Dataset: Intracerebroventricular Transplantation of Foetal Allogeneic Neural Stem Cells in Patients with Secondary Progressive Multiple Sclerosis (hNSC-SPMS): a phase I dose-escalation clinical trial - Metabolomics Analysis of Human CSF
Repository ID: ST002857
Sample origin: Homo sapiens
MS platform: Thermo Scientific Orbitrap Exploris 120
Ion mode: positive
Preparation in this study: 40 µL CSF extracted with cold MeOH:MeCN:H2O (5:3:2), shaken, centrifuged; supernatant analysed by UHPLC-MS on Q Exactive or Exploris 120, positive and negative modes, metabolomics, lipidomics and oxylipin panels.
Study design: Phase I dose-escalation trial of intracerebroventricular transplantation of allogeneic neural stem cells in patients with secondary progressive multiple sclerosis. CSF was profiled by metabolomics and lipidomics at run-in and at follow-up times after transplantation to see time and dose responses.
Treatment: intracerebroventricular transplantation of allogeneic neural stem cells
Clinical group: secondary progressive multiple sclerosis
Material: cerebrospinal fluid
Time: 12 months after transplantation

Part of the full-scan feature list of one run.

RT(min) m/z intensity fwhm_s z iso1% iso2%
1.79 187.097 5.6e4 5 - - -
1.79 178.991 5.3e4 49 - - -
1.80 303.999 1.8e5 1 - - -
1.80 174.128 7.7e4 64 - - -
1.80 169.035 7.1e4 1 - - -
1.80 142.086 5.1e4 3 - - -
1.80 246.170 7.5e5 1 - - -
1.80 183.099 5.9e5 1 - - -
1.80 157.084 4.4e5 1 - - -
1.80 143.107 1.8e5 1 - - -
1.80 150.128 1.3e5 1 - - -
1.80 160.097 7.4e4 3 - - -
1.80 211.094 5.4e4 2 - - -
1.81 213.160 3.6e5 1 - - -
1.81 199.094 3.0e5 1 - - -
1.81 225.110 2.6e5 2 - - -
1.81 208.094 1.2e5 1 - - -
1.81 437.236 7.6e5 1 - - -
1.81 259.115 3.8e5 1 - - -
1.81 110.522 1.2e5 4 - - -
1.81 175.097 1.1e5 1 - - -
1.81 830.355 1.1e5 1 - - -
1.81 163.034 8.5e4 3 - - -
1.81 228.159 6.6e4 2 - - -
1.82 476.307 6.3e5 1 - - -
1.82 836.107 6.0e5 1 - - -
1.82 891.848 4.1e5 1 - - -
1.82 835.732 4.0e5 1 - - -
1.82 836.856 3.7e5 1 1 35 22
1.82 955.479 3.4e5 1 - - -
1.82 891.915 2.4e5 2 - - -
1.82 892.580 2.3e5 1 - - -
1.82 836.981 2.3e5 1 1 51 -
1.82 787.629 2.2e5 1 - - -
1.82 956.334 2.1e5 1 - - -
1.82 956.191 2.0e5 1 2 71 -
1.82 892.980 1.9e5 1 1 62 -
1.82 836.793 1.8e5 1 - - -
1.82 957.763 1.7e5 1 - - -
1.82 786.042 1.6e5 1 - - -
1.82 893.646 1.5e5 1 - - -
1.82 787.806 1.5e5 1 - - -
1.82 837.169 1.4e5 1 - - -
1.82 892.312 1.4e5 1 - - -
1.82 743.097 1.4e5 1 - - -
1.82 957.619 1.2e5 3 - - -
1.82 893.445 1.2e5 1 3 88 -
1.82 893.712 9.8e4 2 - - -
1.82 953.764 9.0e4 1 - - -
1.82 788.570 7.7e4 2 - - -
1.82 706.292 7.4e4 1 - - -
1.82 894.048 5.6e4 2 - - -
1.82 253.165 4.9e5 1 - - -
1.82 958.546 1.1e5 2 - - -
1.82 957.694 1.1e5 1 - - -
1.82 957.406 1.0e5 1 - - -
1.82 788.688 1.0e5 1 - - -
1.82 956.048 1.0e5 2 - - -
1.82 957.549 9.6e4 2 - - -
1.82 838.044 9.3e4 1 - - -
1.83 957.478 8.9e4 2 - - -
1.83 958.834 7.2e4 1 - - -
1.83 788.748 6.7e4 2 - - -
1.83 319.173 6.0e5 1 - - -
1.83 284.170 3.7e5 1 - - -
1.83 265.118 3.2e5 1 - - -
1.83 201.110 2.9e5 2 - - -
1.83 132.045 2.8e5 1 - - -
1.83 192.100 1.1e5 1 - - -
1.83 164.143 7.2e4 1 - - -
1.84 243.120 7.6e5 1 - - -
1.84 459.257 1.7e5 2 - - -
1.84 127.076 1.5e5 1 - - -
1.84 342.212 9.6e4 2 - - -
1.84 260.186 8.9e4 1 - - -
1.84 213.074 7.3e4 2 - - -
1.84 829.821 7.2e4 1 - - -
1.84 362.225 6.5e4 9 - - -
1.84 333.152 7.3e5 1 - - -
1.84 95.061 3.6e5 5 - - -
1.84 211.130 3.3e5 1 - - -
1.84 303.141 2.8e5 1 - - -
1.84 141.091 2.2e5 2 - - -
1.84 183.113 1.9e5 1 - - -
1.84 185.128 1.3e5 1 - - -
1.84 189.149 1.2e5 1 - - -
1.84 239.175 1.0e5 1 - - -
1.84 90.008 9.6e4 4 - - -
1.84 227.983 6.2e4 1 - - -
1.84 213.110 3.9e5 1 - - -
1.84 171.138 2.7e5 2 - - -
1.84 110.522 2.3e5 2 - - -
1.84 223.094 2.1e5 2 - - -
1.84 183.102 1.9e5 1 - - -
1.84 111.522 1.8e5 18 - - -
1.84 347.168 1.7e5 2 - - -
1.84 152.047 8.4e4 10 - - -
1.84 137.988 5.2e4 5 - - -
1.85 257.099 2.9e5 2 - - -
1.85 139.075 2.9e5 1 - - -
